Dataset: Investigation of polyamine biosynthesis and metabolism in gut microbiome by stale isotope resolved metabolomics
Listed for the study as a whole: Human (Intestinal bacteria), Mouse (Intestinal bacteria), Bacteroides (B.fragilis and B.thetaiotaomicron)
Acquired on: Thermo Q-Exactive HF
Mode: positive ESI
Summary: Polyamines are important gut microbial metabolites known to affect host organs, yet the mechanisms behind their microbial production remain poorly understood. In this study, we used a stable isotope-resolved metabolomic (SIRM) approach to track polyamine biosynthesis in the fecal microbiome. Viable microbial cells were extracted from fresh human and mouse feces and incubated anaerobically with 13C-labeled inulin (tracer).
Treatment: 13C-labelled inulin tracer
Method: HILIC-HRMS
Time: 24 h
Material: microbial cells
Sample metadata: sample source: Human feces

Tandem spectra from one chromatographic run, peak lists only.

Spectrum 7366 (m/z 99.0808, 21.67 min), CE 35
            ProductMz    relative abundance
===========================================
              52.6374                   825
              53.6328                   863
              53.8050                   762
              55.5085                   768
              70.0643                  1000
              96.6031                   969

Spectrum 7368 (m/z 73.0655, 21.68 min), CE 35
            ProductMz    relative abundance
===========================================
              53.0031                    50
              53.1183                    31
              55.0552                    48
              59.5220                   294
              68.5271                   214
              71.0299                   171
              73.0655                  1000

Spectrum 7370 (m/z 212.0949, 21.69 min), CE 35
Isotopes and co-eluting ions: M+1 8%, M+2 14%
            ProductMz    relative abundance
===========================================
              54.4038                   802
              59.5626                   789
              60.8334                   851
              77.0313                   784
              78.0694                  1000

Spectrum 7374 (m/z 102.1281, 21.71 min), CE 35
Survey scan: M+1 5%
            ProductMz    relative abundance
===========================================
              51.0105                   716
              51.5612                   762
              71.5314                   867
              72.2904                   831
              76.8580                   889
              81.0005                   882
              93.1383                  1000

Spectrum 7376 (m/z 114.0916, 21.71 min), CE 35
            ProductMz    relative abundance
===========================================
              54.2285                  1000
              57.9053                   917
              64.6694                   814
              69.5426                   913

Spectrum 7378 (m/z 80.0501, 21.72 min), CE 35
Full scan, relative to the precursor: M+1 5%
            ProductMz    relative abundance
===========================================
              51.3349                   709
              56.8512                   815
              60.8572                  1000
              75.6536                   885

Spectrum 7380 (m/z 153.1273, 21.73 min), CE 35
            ProductMz    relative abundance
===========================================
              71.3082                   740
              77.1233                   946
              78.0063                   772
              78.1980                  1000
              93.2098                   824
             127.6743                   886
             146.4425                   999

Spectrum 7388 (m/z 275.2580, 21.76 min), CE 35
            ProductMz    relative abundance
===========================================
              51.1355                   740
              52.2742                   770
              56.7192                   750
              91.1580                  1000
             112.5368                   928
             120.4900                   942
             126.5813                   857
             154.8619                   927
             167.2100                   977
             169.2354                   947
             207.9325                   956

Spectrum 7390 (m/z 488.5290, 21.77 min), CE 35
            ProductMz    relative abundance
===========================================
              64.0913                   652
             144.9270                  1000
             146.1582                   857
             160.9009                   749
             246.1711                   732
             272.1357                   744

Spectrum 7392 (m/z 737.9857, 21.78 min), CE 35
            ProductMz    relative abundance
===========================================
             133.0650                  1000
             164.1680                   744
             173.0280                   768
             185.1987                   836
             328.7861                   767
             494.3526                   802
             502.8329                   762

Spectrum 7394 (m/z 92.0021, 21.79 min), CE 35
            ProductMz    relative abundance
===========================================
              59.3613                   947
              65.4556                  1000
              66.0037                   887
              67.4413                   842
              89.1314                   867

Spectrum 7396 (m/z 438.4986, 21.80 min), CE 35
            ProductMz    relative abundance
===========================================
              59.9201                   734
             157.1013                   928
             189.0651                  1000
             260.9527                   794

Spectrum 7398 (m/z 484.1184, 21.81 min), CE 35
            ProductMz    relative abundance
===========================================
              54.7486                   730
              57.3115                   799
              60.5503                   724
              62.3123                   961
              94.1003                   880
             112.4912                  1000
             112.9128                   974
             214.1188                   898

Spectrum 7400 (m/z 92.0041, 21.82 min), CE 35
            ProductMz    relative abundance
===========================================
              50.4725                  1000
              73.3614                   948
              73.7208                   974

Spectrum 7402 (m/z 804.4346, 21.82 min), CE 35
            ProductMz    relative abundance
===========================================
              75.4877                   631
             118.9125                   666
             124.2589                   818
             139.5763                  1000
             210.7010                   797
             614.4045                   983

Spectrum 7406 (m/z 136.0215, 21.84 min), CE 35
            ProductMz    relative abundance
===========================================
              51.9056                   724
              65.8539                   735
              66.8486                   904
              93.4699                   768
              97.2831                  1000
             106.2774                   871
             115.8727                   862
             130.7332                   801

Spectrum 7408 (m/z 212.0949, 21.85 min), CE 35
            ProductMz    relative abundance
===========================================
              63.9628                    63
              85.9309                    56
             118.9236                    55
             212.0947                  1000

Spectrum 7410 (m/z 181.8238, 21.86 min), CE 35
            ProductMz    relative abundance
===========================================
              61.8820                  1000
              68.8173                   893
              93.9129                   907

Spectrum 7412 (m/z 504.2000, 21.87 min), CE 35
            ProductMz    relative abundance
===========================================
              88.8751                   813
             131.0894                   852
             138.1437                  1000
             190.8929                   882

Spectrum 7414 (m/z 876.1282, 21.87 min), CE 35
            ProductMz    relative abundance
===========================================
              65.1960                   743
              77.8362                   816
              82.6313                   759
              83.7106                   849
              93.7731                   820
             250.0891                   828
             256.3874                   768
             339.1175                   816
             349.8765                  1000

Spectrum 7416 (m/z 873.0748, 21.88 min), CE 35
            ProductMz    relative abundance
===========================================
              67.0625                   690
              97.0590                   822
              99.8651                   668
             143.8748                   749
             278.7554                  1000
             563.8116                   911
             620.5228                   957

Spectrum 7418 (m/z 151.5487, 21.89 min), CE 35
            ProductMz    relative abundance
===========================================
              58.6325                   894
              89.2867                  1000

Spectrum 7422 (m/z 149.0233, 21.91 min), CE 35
            ProductMz    relative abundance
===========================================
              53.0029                   690
              57.0214                   783
              61.7872                   802
              84.3712                   881
              87.2316                  1000
              91.9262                   932

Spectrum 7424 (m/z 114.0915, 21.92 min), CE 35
            ProductMz    relative abundance
===========================================
              53.3195                   813
              59.9563                   775
              64.5867                   783
              65.2380                   795
             103.9121                  1000
             105.5924                   889

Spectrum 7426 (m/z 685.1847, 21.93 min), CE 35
            ProductMz    relative abundance
===========================================
              50.9405                   670
             157.0571                   819
             160.8896                   904
             183.0269                   816
             207.8653                  1000
             266.1060                   822
             371.2473                   841
             403.1959                   927
             428.0380                   996
             492.5152                   957

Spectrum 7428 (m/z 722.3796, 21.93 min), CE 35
            ProductMz    relative abundance
===========================================
             132.9208                   764
             133.8314                   804
             198.7910                   930
             307.9593                   764
             322.2367                   805
             371.1276                  1000
             382.3503                   930
             414.8282                   857
             454.0427                   915
             501.9872                   841
             557.8317                   844
             583.9197                   951
             592.8830                   888
             679.5893                   949

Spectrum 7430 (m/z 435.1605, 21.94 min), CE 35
            ProductMz    relative abundance
===========================================
              98.9848                   931
             198.8428                   888
             347.2587                  1000
             353.6925                   950

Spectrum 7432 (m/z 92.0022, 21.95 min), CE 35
            ProductMz    relative abundance
===========================================
              52.1682                   968
              66.1608                  1000

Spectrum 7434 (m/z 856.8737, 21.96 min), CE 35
            ProductMz    relative abundance
===========================================
              76.9915                   711
              83.8832                   742
             216.1927                   902
             593.0833                  1000

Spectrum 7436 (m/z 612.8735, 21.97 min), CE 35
            ProductMz    relative abundance
===========================================
             154.1977                   914
             245.8973                   825
             465.4309                   943
             545.7227                  1000
             600.1730                   899

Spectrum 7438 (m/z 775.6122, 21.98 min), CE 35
            ProductMz    relative abundance
===========================================
              61.7235                   927
              66.7133                   847
              73.7954                   970
              78.8004                   939
              88.7772                   911
             111.7437                   914
             122.5778                  1000

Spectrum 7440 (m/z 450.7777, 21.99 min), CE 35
            ProductMz    relative abundance
===========================================
             245.8318                  1000
             325.6883                   871
             360.2350                   932
             378.7605                   887
             420.3372                   975
             442.3652                   954

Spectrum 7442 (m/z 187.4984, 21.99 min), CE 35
            ProductMz    relative abundance
===========================================
              52.8312                   798
              53.4044                   873
              59.1003                   947
              59.1641                   946
              60.4953                   796
              62.6445                   846
              94.9817                  1000
             135.5869                   900
             157.1508                   984

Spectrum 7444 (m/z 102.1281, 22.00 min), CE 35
            ProductMz    relative abundance
===========================================
              50.6350                   918
              80.7837                   853
              89.6218                  1000
